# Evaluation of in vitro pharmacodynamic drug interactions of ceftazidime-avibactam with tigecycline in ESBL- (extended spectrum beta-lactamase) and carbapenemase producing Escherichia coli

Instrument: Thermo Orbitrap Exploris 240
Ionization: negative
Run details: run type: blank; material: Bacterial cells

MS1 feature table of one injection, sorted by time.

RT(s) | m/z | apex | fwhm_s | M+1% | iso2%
46 | 461.2945 | 3.0e5 | 4 | - | -
46 | 182.9551 | 2.5e5 | 12 | - | -
46 | 441.2532 | 2.2e5 | 6 | 32 | -
46 | 241.0306 | 2.0e5 | 3 | - | -
46 | 297.2801 | 2.0e5 | 4 | - | -
46 | 136.9671 | 1.8e5 | 11 | - | -
46 | 485.2792 | 1.6e5 | 5 | - | -
46 | 199.1342 | 1.5e5 | 6 | - | -
46 | 305.2487 | 1.4e5 | 4 | - | -
46 | 397.3330 | 1.3e5 | 4 | - | -
46 | 373.0457 | 1.3e5 | 4 | - | -
46 | 439.3796 | 1.2e5 | 3 | - | -
46 | 112.9226 | 1.1e5 | 7 | - | -
46 | 383.1435 | 9.9e4 | 4 | - | -
46 | 399.1174 | 9.4e4 | 2 | - | -
46 | 383.3174 | 8.2e4 | 4 | - | -
46 | 146.0249 | 8.0e4 | 12 | - | -
46 | 277.0620 | 7.1e4 | 2 | - | -
46 | 285.1710 | 6.7e4 | 2 | - | -
46 | 467.4110 | 6.3e4 | 4 | - | -
46 | 198.9544 | 6.2e4 | 3 | - | -
46 | 225.1498 | 5.7e4 | 12 | - | -
46 | 269.2487 | 7.4e5 | 6 | 21 | -
46 | 253.2175 | 7.0e5 | 6 | 18 | 15
46 | 279.2330 | 6.8e5 | 5 | 22 | -
46 | 271.8879 | 1.6e5 | 9 | - | -
46 | 241.1447 | 1.6e5 | 5 | - | -
46 | 158.9108 | 1.3e5 | 3 | - | -
46 | 108.9021 | 9.9e4 | 4 | - | -
46 | 215.7816 | 8.3e4 | 11 | - | -
46 | 63.8087 | 7.8e4 | 4 | - | -
46 | 153.8688 | 7.5e4 | 4 | - | -
46 | 227.1290 | 6.5e4 | 4 | - | -
46 | 338.1978 | 6.4e4 | 18 | - | -
47 | 241.2175 | 1.1e6 | 6 | 15 | -
47 | 176.8175 | 1.1e5 | 12 | - | -
47 | 187.0983 | 9.2e4 | 14 | - | -
47 | 213.7842 | 9.1e4 | 7 | - | -
47 | 251.8386 | 7.2e4 | 7 | - | -
47 | 337.2364 | 7.0e4 | 5 | - | -
47 | 287.1502 | 6.4e4 | 5 | - | -
47 | 267.7481 | 6.3e4 | 8 | - | -
48 | 171.1029 | 2.5e5 | 6 | - | -
48 | 399.2182 | 2.5e5 | 5 | 27 | -
48 | 122.8984 | 1.3e5 | 7 | - | -
48 | 277.0095 | 6.8e4 | 3 | - | -
48 | 297.1531 | 9.3e5 | 6 | 19 | 5
48 | 205.9376 | 4.2e5 | 15 | - | -
48 | 178.8156 | 1.7e5 | 13 | - | -
48 | 255.2898 | 1.2e5 | 5 | - | -
48 | 211.7864 | 6.4e4 | 11 | - | -
48 | 341.2702 | 6.4e4 | 5 | - | -
49 | 213.1862 | 4.0e5 | 6 | 20 | -
49 | 225.0621 | 1.3e5 | 4 | - | -
49 | 239.2019 | 1.3e5 | 5 | - | -
49 | 225.1862 | 1.3e5 | 7 | - | -
49 | 338.7739 | 1.2e5 | 9 | - | -
49 | 304.9792 | 7.2e4 | 11 | - | -
49 | 327.2906 | 5.9e4 | 4 | - | -
49 | 297.2436 | 3.0e5 | 6 | 17 | -
49 | 295.2280 | 1.9e5 | 5 | - | -
49 | 299.2593 | 1.7e5 | 4 | - | -
49 | 207.9349 | 1.3e5 | 12 | - | -
49 | 229.7911 | 7.7e4 | 10 | - | -
49 | 96.0568 | 6.9e4 | 6 | - | -
49 | 256.7695 | 5.9e4 | 9 | - | -
49 | 205.0733 | 5.7e4 | 7 | - | -
50 | 61.0182 | 1.9e6 | 11 | - | -
50 | 199.1705 | 1.5e6 | 4 | 13 | -
50 | 277.1810 | 2.9e5 | 4 | - | -
50 | 269.2124 | 2.6e5 | 4 | 20 | -
50 | 282.0984 | 1.8e5 | 4 | - | -
50 | 332.1742 | 1.5e5 | 4 | - | -
50 | 332.6759 | 1.1e5 | 3 | - | -
50 | 313.2023 | 8.3e4 | 4 | - | -
50 | 260.7644 | 7.7e4 | 5 | - | -
50 | 313.2387 | 5.6e4 | 6 | - | -
51 | 247.8431 | 1.0e6 | 8 | - | -
51 | 245.8451 | 1.0e6 | 8 | - | -
51 | 232.7639 | 6.0e5 | 8 | - | -
51 | 249.8407 | 4.3e5 | 7 | - | -
51 | 234.7615 | 4.2e5 | 8 | - | -
51 | 230.7664 | 4.0e5 | 8 | - | -
51 | 336.7760 | 1.9e5 | 7 | - | -
51 | 269.8895 | 1.8e5 | 8 | - | -
51 | 236.7591 | 1.7e5 | 5 | - | -
51 | 334.7781 | 1.6e5 | 8 | - | -
51 | 297.1709 | 1.6e5 | 5 | - | -
51 | 187.8397 | 1.4e5 | 7 | - | -
51 | 213.1498 | 7.0e4 | 7 | - | -
51 | 201.8552 | 6.8e4 | 4 | - | -
51 | 285.2438 | 6.2e4 | 2 | - | -
51 | 283.2278 | 5.6e4 | 2 | - | -
51 | 227.7938 | 6.6e5 | 10 | - | -
51 | 185.1548 | 5.6e5 | 4 | 14 | -
51 | 239.1292 | 3.4e5 | 4 | - | -
51 | 271.2279 | 3.1e5 | 4 | - | -
51 | 114.9364 | 2.2e5 | 4 | - | -
51 | 279.0907 | 2.0e5 | 3 | - | -
51 | 315.1967 | 1.7e5 | 3 | - | -
51 | 317.2124 | 1.7e5 | 4 | - | -
51 | 195.1392 | 1.6e5 | 4 | - | -
51 | 333.2074 | 1.5e5 | 4 | - | -
51 | 267.1967 | 9.2e4 | 5 | - | -
51 | 374.1828 | 8.2e4 | 3 | - | -
51 | 197.1548 | 8.0e4 | 7 | - | -
51 | 223.1342 | 7.6e4 | 4 | - | -
51 | 255.1239 | 7.3e4 | 4 | - | -
51 | 347.1634 | 5.8e4 | 4 | - | -
52 | 118.9043 | 1.6e6 | 5 | - | -
52 | 236.1056 | 4.6e5 | 3 | - | -
52 | 221.1549 | 3.8e5 | 7 | - | -
52 | 329.1530 | 3.1e5 | 3 | 20 | 46
52 | 209.1549 | 2.3e5 | 5 | - | -
52 | 325.1662 | 1.7e5 | 3 | - | -
52 | 183.1393 | 9.9e4 | 3 | - | -
52 | 151.0403 | 9.2e4 | 4 | - | -
52 | 220.1468 | 8.3e4 | 4 | - | -
52 | 243.1967 | 8.1e4 | 3 | - | -
52 | 257.1396 | 7.7e4 | 4 | - | -
52 | 281.1760 | 7.0e4 | 3 | - | -
52 | 345.1479 | 6.6e4 | 4 | - | -
52 | 169.0872 | 6.5e4 | 8 | - | -
52 | 315.2542 | 6.1e4 | 3 | - | -
52 | 356.1721 | 5.8e4 | 7 | - | -
53 | 136.8633 | 1.3e6 | 10 | - | -
53 | 141.0171 | 9.1e5 | 3 | - | -
53 | 143.1079 | 7.7e5 | 3 | - | -
53 | 101.0609 | 7.4e5 | 40 | - | -
53 | 163.9085 | 7.3e5 | 3 | - | -
53 | 107.0365 | 4.4e5 | 3 | - | -
53 | 253.1448 | 4.2e5 | 3 | 15 | -
53 | 204.9349 | 4.0e5 | 3 | - | -
53 | 121.0521 | 3.8e5 | 3 | - | -
53 | 66.0099 | 2.7e5 | 4 | - | -
53 | 206.9329 | 2.4e5 | 3 | - | -
53 | 145.0522 | 2.4e5 | 3 | - | -
53 | 163.0628 | 2.3e5 | 3 | - | -
53 | 315.1816 | 2.1e5 | 4 | - | -
53 | 134.0362 | 1.9e5 | 3 | - | -
53 | 131.0365 | 1.8e5 | 3 | - | -
53 | 173.0836 | 1.7e5 | 3 | - | -
53 | 242.1764 | 1.6e5 | 3 | - | -
53 | 69.0095 | 1.4e5 | 3 | - | -
53 | 162.0675 | 1.3e5 | 3 | - | -
53 | 172.0631 | 1.2e5 | 3 | - | -
53 | 237.1134 | 1.1e5 | 4 | - | -
53 | 189.0784 | 1.1e5 | 3 | - | -
53 | 269.1397 | 1.1e5 | 4 | - | -
53 | 93.0096 | 1.0e5 | 4 | - | -
53 | 335.2229 | 1.0e5 | 3 | - | -
53 | 108.0568 | 8.9e4 | 6 | - | -
53 | 185.1185 | 8.8e4 | 3 | - | -
53 | 202.0737 | 8.7e4 | 2 | - | -
53 | 169.1236 | 8.6e4 | 3 | - | -
53 | 155.1080 | 6.6e4 | 4 | - | -
53 | 201.1498 | 6.5e4 | 3 | - | -
53 | 243.1602 | 6.4e4 | 3 | - | -
53 | 324.1125 | 6.0e4 | 4 | - | -
53 | 149.0471 | 6.0e4 | 4 | - | -
53 | 183.1029 | 5.8e4 | 11 | - | -
53 | 120.0206 | 5.7e4 | 3 | - | -
53 | 180.9238 | 6.1e5 | 26 | - | -
53 | 197.8082 | 3.9e5 | 3 | - | -
53 | 195.8110 | 2.8e5 | 2 | - | -
53 | 199.8052 | 2.0e5 | 2 | - | -
53 | 186.1138 | 2.0e5 | 4 | - | -
53 | 319.0081 | 1.7e5 | 2 | - | -
53 | 160.8423 | 1.7e5 | 3 | - | -
53 | 321.1013 | 1.2e5 | 3 | - | -
53 | 166.9081 | 1.1e5 | 2 | - | -
53 | 416.3752 | 1.0e5 | 2 | - | -
53 | 365.8960 | 5.8e4 | 2 | - | -
54 | 255.8223 | 4.3e5 | 4 | - | -
54 | 257.8194 | 4.1e5 | 4 | - | -
54 | 172.8321 | 3.4e5 | 7 | - | -
54 | 217.0032 | 1.6e5 | 8 | - | -
54 | 133.9919 | 1.6e5 | 8 | - | -
54 | 158.9394 | 7.0e4 | 10 | - | -
54 | 165.0228 | 6.9e4 | 9 | - | -
54 | 61.9884 | 1.5e6 | 10 | - | -
54 | 134.8948 | 4.7e5 | 8 | - | -
54 | 174.8273 | 2.3e5 | 6 | - | -
54 | 176.8263 | 1.8e5 | 7 | - | -
54 | 261.8926 | 5.8e4 | 4 | - | -
55 | 114.9364 | 6.9e4 | 3 | - | -
56 | 168.8365 | 1.7e6 | 6 | - | -
56 | 172.8304 | 1.3e6 | 8 | - | -
56 | 136.8634 | 1.2e6 | 14 | - | -
56 | 182.9218 | 2.4e5 | 26 | - | -
56 | 166.9840 | 1.2e5 | 9 | - | -
56 | 184.9190 | 8.1e4 | 27 | - | -
56 | 135.8949 | 6.8e4 | 6 | - | -
56 | 155.8744 | 6.5e4 | 15 | - | -
56 | 192.9116 | 6.1e4 | 8 | - | -
56 | 210.9319 | 2.8e5 | 8 | - | -
56 | 195.9061 | 1.8e5 | 7 | - | -
56 | 173.0044 | 1.6e5 | 9 | - | -
56 | 175.0014 | 7.3e4 | 8 | - | -
57 | 194.9061 | 1.3e6 | 8 | - | -
57 | 208.9348 | 7.4e5 | 8 | - | -
57 | 174.8291 | 5.4e5 | 6 | - | -
57 | 250.9818 | 1.7e5 | 7 | - | -
57 | 127.0015 | 1.5e5 | 31 | - | -
57 | 92.9281 | 1.4e5 | 13 | - | -
57 | 220.9712 | 1.0e5 | 7 | - | -
57 | 94.9252 | 8.7e4 | 10 | - | -
57 | 252.9788 | 6.1e4 | 8 | - | -
57 | 288.9091 | 6.0e4 | 7 | - | -
58 | 286.9122 | 1.3e5 | 8 | - | -
58 | 173.8314 | 9.9e4 | 7 | 19 | 39
58 | 236.9530 | 2.3e5 | 7 | - | -
58 | 175.8262 | 1.4e5 | 19 | - | -
58 | 209.9344 | 7.7e4 | 7 | - | -
58 | 169.8641 | 6.7e4 | 15 | - | -
59 | 121.0297 | 2.0e5 | 34 | - | -
59 | 173.8292 | 1.3e6 | 19 | - | -
60 | 61.0182 | 1.8e6 | 5 | - | -
60 | 138.8603 | 2.3e5 | 22 | - | -
61 | 134.8662 | 8.9e5 | 13 | - | -
61 | 119.9472 | 6.9e4 | 19 | - | -
63 | 65.0146 | 7.7e5 | 4 | - | -
63 | 232.7640 | 6.6e5 | 16 | - | -
64 | 236.7591 | 1.5e5 | 16 | - | -
64 | 132.8698 | 8.7e4 | 6 | - | -
67 | 230.7664 | 4.4e5 | 15 | - | -
67 | 198.8511 | 1.1e5 | 14 | - | -
69 | 136.8634 | 7.1e5 | 5 | - | -
69 | 234.7616 | 3.9e5 | 14 | - | -
69 | 187.8397 | 1.6e5 | 13 | - | -
69 | 189.8380 | 1.5e5 | 12 | - | -
69 | 338.7741 | 1.1e5 | 17 | - | -
69 | 273.8521 | 6.2e4 | 13 | - | -
69 | 334.7780 | 1.6e5 | 17 | - | -
70 | 336.7761 | 2.0e5 | 14 | - | -
70 | 251.8386 | 5.7e4 | 11 | - | -
71 | 194.8559 | 4.2e5 | 16 | - | -
71 | 196.8531 | 2.6e5 | 17 | - | -
72 | 68.0143 | 6.0e5 | 3 | - | -
72 | 158.8711 | 1.9e5 | 13 | - | -
72 | 238.8776 | 1.8e5 | 16 | - | -
72 | 163.9085 | 8.8e4 | 6 | - | -
73 | 65.0146 | 1.9e6 | 5 | - | -
73 | 114.9364 | 8.4e5 | 4 | - | -
73 | 258.7671 | 2.1e5 | 7 | - | -
73 | 256.7696 | 1.2e5 | 7 | - | -
73 | 304.8312 | 9.2e4 | 6 | - | -
74 | 204.9349 | 2.2e5 | 7 | - | -
74 | 236.8794 | 2.0e5 | 16 | - | -
74 | 316.9169 | 1.4e5 | 7 | - | -
74 | 318.9152 | 1.2e5 | 8 | - | -
74 | 333.8812 | 8.0e4 | 4 | - | -
75 | 314.7291 | 7.7e5 | 19 | - | -
75 | 136.8634 | 4.3e5 | 5 | - | -
75 | 136.9671 | 1.6e5 | 19 | - | -
75 | 146.9661 | 9.4e4 | 20 | - | -
75 | 122.9514 | 7.3e4 | 11 | - | -
75 | 160.9357 | 5.9e4 | 8 | - | -
76 | 97.0408 | 1.3e6 | 7 | - | -
76 | 312.7314 | 1.1e6 | 16 | - | -
76 | 310.7335 | 6.2e5 | 21 | - | -
76 | 316.7267 | 3.3e5 | 16 | - | -
76 | 403.6623 | 2.0e5 | 22 | - | -
76 | 401.6646 | 2.0e5 | 10 | - | -
76 | 260.7647 | 1.5e5 | 7 | - | -
76 | 206.9328 | 1.2e5 | 9 | - | -
76 | 295.8657 | 1.0e5 | 4 | - | -
76 | 254.8391 | 8.3e4 | 8 | - | -
76 | 293.8678 | 8.2e4 | 10 | - | -
76 | 399.6667 | 8.0e4 | 7 | - | -
76 | 93.0459 | 6.4e4 | 6 | - | -
76 | 318.7244 | 6.0e4 | 4 | - | -
76 | 92.0336 | 5.9e4 | 6 | - | -
76 | 244.9485 | 5.7e4 | 5 | - | -
76 | 175.0991 | 5.6e4 | 4 | - | -
76 | 160.8680 | 1.2e5 | 3 | - | -
76 | 139.0514 | 9.4e4 | 5 | - | -
76 | 191.8715 | 9.2e4 | 5 | - | -
76 | 252.8411 | 7.6e4 | 9 | - | -
76 | 94.0299 | 6.8e4 | 6 | - | -
76 | 162.8665 | 6.2e4 | 3 | - | -
77 | 218.9220 | 1.5e5 | 24 | - | -
77 | 108.9964 | 6.6e4 | 7 | - | -
77 | 196.9945 | 8.4e5 | 12 | - | -
77 | 292.9461 | 4.2e5 | 12 | - | -
77 | 130.9444 | 3.1e5 | 15 | - | -
77 | 216.9236 | 2.9e5 | 16 | - | -
77 | 314.9281 | 2.0e5 | 10 | - | -
77 | 270.9769 | 1.4e5 | 8 | - | -
77 | 338.9646 | 1.2e5 | 10 | - | -
77 | 166.9839 | 1.1e5 | 22 | - | -
77 | 156.0015 | 1.1e5 | 22 | - | -
77 | 186.9738 | 9.9e4 | 8 | - | -
77 | 298.1299 | 8.5e4 | 9 | - | -
77 | 358.9754 | 8.4e4 | 8 | - | -
77 | 328.1690 | 8.2e4 | 6 | - | -
77 | 258.9212 | 8.0e4 | 7 | - | -
77 | 84.0092 | 7.8e4 | 3 | - | -
77 | 138.9653 | 6.6e4 | 13 | - | -
77 | 94.0048 | 6.6e4 | 4 | - | -
77 | 354.9387 | 6.4e4 | 7 | - | -
77 | 130.0875 | 5.8e4 | 8 | - | -
77 | 284.9194 | 5.7e4 | 4 | - | -
78 | 172.9581 | 1.7e6 | 11 | - | -
78 | 292.8917 | 1.4e6 | 11 | - | -
78 | 310.9023 | 1.4e6 | 11 | - | -
78 | 334.9389 | 6.4e5 | 11 | - | -
78 | 585.3435 | 4.7e5 | 24 | - | -
78 | 154.9476 | 3.9e5 | 12 | - | -
78 | 293.1799 | 3.1e5 | 5 | - | -
78 | 234.9216 | 3.0e5 | 13 | - | -
78 | 280.9976 | 2.9e5 | 14 | - | -
78 | 293.8913 | 2.8e5 | 13 | - | -
78 | 311.9018 | 2.7e5 | 11 | - | -
78 | 299.0082 | 2.3e5 | 13 | - | -
78 | 316.9824 | 2.3e5 | 14 | - | -
78 | 294.8884 | 1.8e5 | 12 | - | -
78 | 336.8989 | 1.8e5 | 14 | - | -
78 | 312.8992 | 1.7e5 | 18 | - | -
78 | 374.8953 | 1.5e5 | 9 | - | -
78 | 370.8693 | 1.4e5 | 5 | 37 | -
78 | 246.9406 | 1.3e5 | 8 | - | -
78 | 336.9358 | 1.3e5 | 9 | - | -
78 | 335.9381 | 1.3e5 | 14 | - | -
78 | 173.9579 | 1.2e5 | 8 | - | -
78 | 337.2059 | 1.1e5 | 19 | - | -
78 | 269.2124 | 1.1e5 | 16 | - | -
78 | 330.9020 | 1.1e5 | 14 | - | -
78 | 174.9550 | 9.2e4 | 10 | - | -
78 | 317.9294 | 8.8e4 | 12 | - | -
78 | 293.9456 | 8.7e4 | 6 | - | -
78 | 178.9839 | 7.2e4 | 11 | - | -
78 | 96.9697 | 6.8e4 | 2 | - | -
78 | 198.9546 | 5.7e4 | 4 | - | -
78 | 151.0515 | 5.6e4 | 7 | - | -
79 | 100.9337 | 4.7e5 | 14 | - | -
79 | 233.9244 | 4.3e5 | 13 | 16 | -
79 | 379.2528 | 1.5e5 | 19 | - | -
79 | 338.1977 | 6.3e4 | 12 | - | -
79 | 265.1481 | 1.4e6 | 10 | 13 | 5
79 | 309.1746 | 3.0e5 | 9 | 22 | -
79 | 353.2010 | 2.5e5 | 8 | - | -
79 | 106.0435 | 1.9e5 | 6 | - | -
79 | 176.0831 | 1.2e5 | 14 | - | -
79 | 117.0207 | 1.2e5 | 7 | - | -
79 | 170.0726 | 9.3e4 | 7 | - | -
79 | 209.0583 | 8.1e4 | 4 | - | -
79 | 123.0678 | 7.7e4 | 11 | - | -
79 | 151.0627 | 7.4e4 | 8 | - | -
79 | 192.0782 | 7.4e4 | 12 | - | -
79 | 179.0940 | 6.8e4 | 6 | - | -
80 | 119.0171 | 9.6e5 | 22 | - | -
80 | 294.8703 | 7.4e5 | 22 | - | -
80 | 292.8725 | 7.1e5 | 22 | - | -
80 | 182.9057 | 3.3e5 | 21 | - | -
80 | 383.8036 | 2.1e5 | 20 | - | -
80 | 397.2272 | 1.4e5 | 9 | - | -
80 | 434.8619 | 1.2e5 | 14 | - | -
80 | 158.9109 | 1.0e5 | 8 | - | -
80 | 112.9226 | 9.0e4 | 11 | - | -
80 | 76.9701 | 7.2e4 | 9 | - | -
80 | 289.0271 | 7.2e4 | 6 | - | -
81 | 257.9609 | 3.9e5 | 14 | - | -
81 | 185.1549 | 2.3e5 | 24 | - | -
81 | 199.1706 | 1.9e5 | 25 | - | -
81 | 140.9863 | 1.8e5 | 22 | - | -
81 | 353.2167 | 1.2e5 | 10 | - | -
81 | 182.9216 | 1.1e5 | 10 | - | -
81 | 313.0788 | 1.1e5 | 20 | - | -
81 | 240.9601 | 9.9e4 | 12 | - | -
81 | 129.0559 | 8.2e4 | 9 | - | -
81 | 278.9302 | 8.0e4 | 9 | - | -
81 | 249.1499 | 8.0e4 | 9 | - | -
81 | 302.9666 | 7.5e4 | 8 | - | -
81 | 408.8798 | 7.2e4 | 7 | - | -
81 | 476.9088 | 6.0e4 | 6 | - | -
81 | 94.9807 | 5.3e5 | 22 | - | -
81 | 114.9343 | 1.4e5 | 21 | - | -
81 | 176.0468 | 8.9e4 | 6 | - | -
81 | 284.1266 | 7.1e4 | 6 | - | -
81 | 207.0122 | 6.9e4 | 4 | - | -
82 | 441.2534 | 1.1e5 | 5 | - | -
82 | 119.0616 | 8.5e4 | 11 | - | -
82 | 297.2436 | 8.3e4 | 14 | - | -
82 | 329.8602 | 6.3e4 | 8 | - | -
82 | 102.0562 | 6.1e4 | 10 | - | -
82 | 149.9449 | 6.8e5 | 21 | - | -
82 | 215.9159 | 2.8e5 | 23 | - | -
82 | 217.9141 | 1.2e5 | 26 | - | -
82 | 244.0841 | 8.6e4 | 11 | - | -
82 | 450.8357 | 7.4e4 | 8 | - | -
82 | 218.0685 | 6.8e4 | 6 | - | -
82 | 198.9914 | 6.4e4 | 8 | - | -
83 | 296.8681 | 3.4e5 | 24 | - | -
83 | 228.2051 | 8.6e4 | 10 | - | -
83 | 417.2112 | 6.5e4 | 6 | - | -
84 | 143.1079 | 1.4e6 | 4 | 8 | -
84 | 233.9848 | 2.9e5 | 16 | - | -
84 | 105.9550 | 1.9e5 | 22 | - | -
84 | 303.7657 | 1.6e5 | 29 | - | -
